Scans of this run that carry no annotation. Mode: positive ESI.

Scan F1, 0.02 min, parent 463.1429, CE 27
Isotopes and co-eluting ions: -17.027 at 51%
91.0568	1047
92.0562	181
92.0597	138
149.0438	997
150.0433	285
167.0542	856
168.0539	292
223.0621	123
224.0607	109
225.0408	344
226.0410	236
324.9839	122
325.9850	265
341.0153	831
342.0155	1688
342.9958	141
343.9945	387
359.0258	3344
360.0261	9999
419.3731	115
430.0861	2507
446.1178	174

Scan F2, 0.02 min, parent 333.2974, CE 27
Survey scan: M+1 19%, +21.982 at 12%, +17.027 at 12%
84.0888	908
85.1007	9999
117.0900	2236
135.0018	1310

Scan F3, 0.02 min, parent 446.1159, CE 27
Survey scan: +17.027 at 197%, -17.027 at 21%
84.9904	315
91.0568	2622
149.0437	1723
150.0432	556
167.0541	1921
168.0533	469
177.2076	368
225.0411	611
226.0415	503
325.9843	684
342.0156	1716
343.9946	948
349.6652	405
359.0256	4333
360.0258	9999
392.1913	344
405.0525	387
426.4154	451

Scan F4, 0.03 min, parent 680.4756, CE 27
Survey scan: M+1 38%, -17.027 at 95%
93.8912	498
138.0051	503
146.0103	555
160.8091	509
189.0101	514
238.1719	449
270.8231	528
298.6962	571
408.0240	695
439.1987	1196
495.2617	8359
551.3235	9999
588.7051	556
607.3868	9770
663.4509	2702

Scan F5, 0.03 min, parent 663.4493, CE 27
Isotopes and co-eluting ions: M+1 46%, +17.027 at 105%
91.8808	297
138.9088	323
163.8246	301
189.0379	355
205.0622	337
239.0032	341
277.8385	290
325.7112	342
406.0823	331
406.2544	402
416.8465	321
439.1993	1769
470.4264	331
495.2617	9999
497.0370	361
551.3239	5932
607.3878	2773

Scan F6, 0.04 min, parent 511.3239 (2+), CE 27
86.8533	1263
89.0592	8495
89.8320	1295
97.3472	1481
98.7647	1313
103.9164	1229
133.0850	9999
148.8105	1459
148.8187	1681
148.8287	1564
148.8393	2744
148.8489	4011
148.8591	1694
148.8680	1738
155.0979	2284
155.9037	1489
173.5024	4531
177.1105	4538
221.1370	2153
287.0977	1400
612.0765	1540
623.0801	1570

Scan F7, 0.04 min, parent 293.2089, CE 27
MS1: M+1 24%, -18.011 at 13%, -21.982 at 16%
76.9058	348
101.0590	1214
149.0222	1033
156.9472	536
164.9189	531
211.8997	334
254.9108	434
293.2088	9999

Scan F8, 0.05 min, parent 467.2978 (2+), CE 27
89.0591	8744
95.8273	1442
102.0667	2956
103.4648	1299
116.2968	1460
133.0851	9999
154.5049	1628
155.0981	1661
173.5005	9745
177.1110	3891
196.4218	1356
221.1360	1481
239.8119	1286
383.5419	1435
405.3289	1360
455.0615	1435
534.9502	1278
647.4847	1377
656.4188	1498
722.0581	1348
871.3149	1308
919.4592	1544

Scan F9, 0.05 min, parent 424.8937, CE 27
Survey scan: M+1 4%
89.1068	634
90.9761	5283
127.8894	491
162.9232	669
163.8666	589
191.2009	587
220.8210	583
220.9329	9999
288.9195	2820
394.8820	558
404.7036	573
404.7770	649

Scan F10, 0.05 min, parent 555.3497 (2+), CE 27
89.0590	8124
102.0666	2015
105.6226	1697
110.0282	1930
118.0968	1854
133.0849	9999
134.2227	1551
138.5930	1832
144.0449	2137
158.4943	1787
173.4969	7773
174.4987	1732
177.1106	3371
221.1367	2607
290.2448	2146
368.3499	2131
406.5332	2510
423.6822	1843
436.3773	1932
528.5578	1909
602.0154	1907
633.5246	2091

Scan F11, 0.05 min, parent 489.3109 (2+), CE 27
87.0435	1229
89.0592	9999
90.9759	2063
102.0667	1611
107.6397	1120
133.0850	8935
146.3580	1131
158.9627	3300
173.4986	6650
177.1106	4235
216.9208	7504
221.1362	1677
226.9493	5429
233.8031	1200
289.0879	1503
548.6637	1116
592.6597	1114
647.9250	1227
689.3758	1091
730.1185	1301
855.1727	1080
897.8904	1094

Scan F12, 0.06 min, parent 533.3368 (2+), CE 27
80.0540	1909
89.0592	8769
90.3585	1891
91.9518	1745
103.7785	1616
113.5106	1936
133.0847	9999
166.0114	1950
173.4973	7465
177.1107	6850
199.1239	4470
234.1937	1783
291.3020	2008
319.9536	2186
328.8327	1949
354.9038	1795
396.8162	2749
429.6754	1654
486.9133	1979
542.6180	1971
588.3754	1880
641.2392	1991

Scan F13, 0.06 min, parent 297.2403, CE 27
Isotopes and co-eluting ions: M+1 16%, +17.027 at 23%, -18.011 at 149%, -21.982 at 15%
81.0693	9999
95.0849	6928
102.1284	3913
109.1005	4460
117.1079	4450
121.1003	9145
183.1367	6191
183.1455	4895
261.2182	5898
279.2295	6493
286.7506	4638
297.2379	5082

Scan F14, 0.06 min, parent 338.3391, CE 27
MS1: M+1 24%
97.1006	9179
109.1005	5834
135.1161	5917
202.0179	8368
321.3128	7753
338.3388	9999

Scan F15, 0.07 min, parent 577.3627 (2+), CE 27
89.0590	7060
111.4744	2422
133.0848	9999
150.6255	2712
164.1133	2756
173.4954	8583
173.5051	8598
177.1108	7250
183.8152	2600
221.1366	4021
288.9206	3025
333.6225	2524
370.5082	2461
425.3734	2702
486.5477	2448
522.8180	2617
552.0943	2440
689.2890	2392
690.2008	2759
768.1571	2595
907.7499	2427
1096.4967	3320

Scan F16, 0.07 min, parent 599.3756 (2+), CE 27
89.0591	3667
94.7736	2095
104.6824	1914
118.3485	2048
133.0851	6674
172.2080	1808
173.5022	9999
177.1108	2639
199.1240	2398
229.7868	1827
230.0523	1952
239.7981	1683
522.1653	1948
590.0150	1972
1020.8541	2040

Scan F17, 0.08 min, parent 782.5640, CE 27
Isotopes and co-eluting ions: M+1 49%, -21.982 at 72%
77.0399	469
102.9694	453
184.0719	9999
357.7617	595
406.7332	731
406.7695	561

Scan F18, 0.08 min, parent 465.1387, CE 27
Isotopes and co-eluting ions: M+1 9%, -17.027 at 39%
91.0567	931
104.0280	512
119.8678	460
136.1590	452
139.0098	531
143.9420	543
149.0435	1227
167.0540	784
216.1964	592
228.8007	511
256.8966	518
328.8298	752
342.0167	735
343.0135	1167
344.0144	1753
359.0249	618
360.0257	2868
361.0226	3813
362.0232	9999
408.0520	663
432.0837	3237
460.6789	598

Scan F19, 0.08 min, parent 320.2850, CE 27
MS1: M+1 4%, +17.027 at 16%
85.1005	4531
87.9769	2614
101.0588	9999
103.0746	6205
148.8255	4140
148.8373	5327
148.8462	9745
148.8557	5058
148.8653	3015
204.1169	2759
209.0960	3081
231.2519	2876
245.0557	2861
245.9935	3047
257.7761	2885

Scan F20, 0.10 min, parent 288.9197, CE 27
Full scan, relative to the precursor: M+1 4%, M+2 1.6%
79.5314	272
90.9761	9999
111.9419	231
170.6776	278
173.5017	1284
220.9321	586

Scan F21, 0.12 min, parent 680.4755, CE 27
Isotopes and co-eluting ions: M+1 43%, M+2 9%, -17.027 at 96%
76.0442	427
148.8164	521
148.8248	412
148.8359	882
148.8456	1548
148.8559	781
148.8652	556
183.0872	470
235.8107	462
302.8175	411
335.7508	426
354.6674	449
365.9009	463
439.1994	1008
447.7164	433
474.4947	491
495.2619	7983
495.2988	785
551.3246	9999
607.3868	8183
615.7517	570
663.4510	2350

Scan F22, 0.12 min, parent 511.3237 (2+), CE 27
78.8741	1340
80.7339	1344
87.0434	2304
89.0591	9999
92.2117	1351
100.4508	1638
107.1535	1344
113.4390	1599
126.0955	1650
133.0849	9662
155.0978	1852
173.5036	4480
177.1107	4968
199.1238	2157
221.1364	1671
258.4177	1733
285.0997	1661
401.3833	1461
473.7185	1468
666.7288	1462
701.5889	1651
879.2812	1752

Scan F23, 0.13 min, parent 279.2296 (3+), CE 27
80.9473	2573
81.0695	1078
95.0853	691
97.9921	411
109.1007	464
149.0223	9999
158.1292	341
164.9201	502
173.5023	1920
234.8677	420
240.0817	364
243.2097	424
249.8378	336
255.5492	343
261.2199	568
263.3752	326
279.2304	1261
300.1008	339
467.0145	380
525.2299	366
691.9382	348
709.8010	372

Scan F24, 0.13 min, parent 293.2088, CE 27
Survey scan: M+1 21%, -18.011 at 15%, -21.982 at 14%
81.0694	472
90.9760	479
101.0589	1228
135.1155	389
149.0220	1211
164.9193	601
275.1983	521
293.2089	9999

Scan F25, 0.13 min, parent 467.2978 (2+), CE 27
80.0539	2527
85.2348	1291
89.0592	9926
114.0445	1319
119.6744	1488
124.0798	1226
130.3278	1255
133.0850	9999
148.8024	1279
148.8208	1231
148.8305	1473
148.8399	3569
148.8501	2368
148.8599	2001
155.0981	1843
173.5028	4668
177.1108	3369
177.8444	1299
205.1694	1365
221.1368	1302
364.0236	1405
652.6035	1400

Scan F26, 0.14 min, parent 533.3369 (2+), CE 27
85.8329	1462
89.0590	7548
95.6035	1449
102.0663	1786
128.9493	1452
133.0851	9999
155.0977	2197
173.4992	8193
177.1105	4304
221.1369	3535
221.7879	1572
406.7250	1544
613.1909	1929
778.8952	1894
893.4676	1974
910.1669	1708

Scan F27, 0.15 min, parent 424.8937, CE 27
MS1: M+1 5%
90.9761	4582
220.9329	9999
288.9201	2876
330.8473	576

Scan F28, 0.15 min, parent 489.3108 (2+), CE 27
80.0539	1691
80.9474	2418
89.0593	8783
89.0616	1910
90.9761	2062
133.0851	8500
158.9631	3169
166.8773	1693
173.4993	8085
175.0680	1841
177.1107	5082
216.9212	9999
226.9497	9389
303.9895	1587
369.0543	1606
467.1597	1709
547.4113	1638
668.2404	1689
774.1498	1644
874.0146	1798
889.4019	1766
967.9883	1897

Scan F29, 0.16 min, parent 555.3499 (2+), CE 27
89.0590	8080
92.1090	1817
95.9874	1709
97.6384	1673
133.0851	9999
157.6755	1922
163.4966	1764
173.5025	7651
177.1109	6669
192.0289	2035
199.1237	2763
202.4566	2087
206.1166	1904
217.8444	2097
266.8060	1974
313.9785	2193
389.4734	2059
393.7846	2119
422.8406	2003
739.5365	2612
771.5729	2116
967.4532	2246

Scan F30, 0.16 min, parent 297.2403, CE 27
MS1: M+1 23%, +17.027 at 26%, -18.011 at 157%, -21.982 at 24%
81.0692	9770
95.0849	9999
109.1004	6367
123.1158	4648
163.1108	5209
256.7214	4992
279.2292	7865
297.2372	9643

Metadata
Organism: Helicoverpa armigera
Mass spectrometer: Thermo Fusion Tribrid Orbitrap
Study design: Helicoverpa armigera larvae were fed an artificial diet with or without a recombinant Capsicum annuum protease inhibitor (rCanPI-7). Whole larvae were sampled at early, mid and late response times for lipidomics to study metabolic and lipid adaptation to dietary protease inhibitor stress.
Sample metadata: medium: artificial diet; material: whole larvae; treatment: artificial diet (control); method: positive mode; time: late response (48 h)
Data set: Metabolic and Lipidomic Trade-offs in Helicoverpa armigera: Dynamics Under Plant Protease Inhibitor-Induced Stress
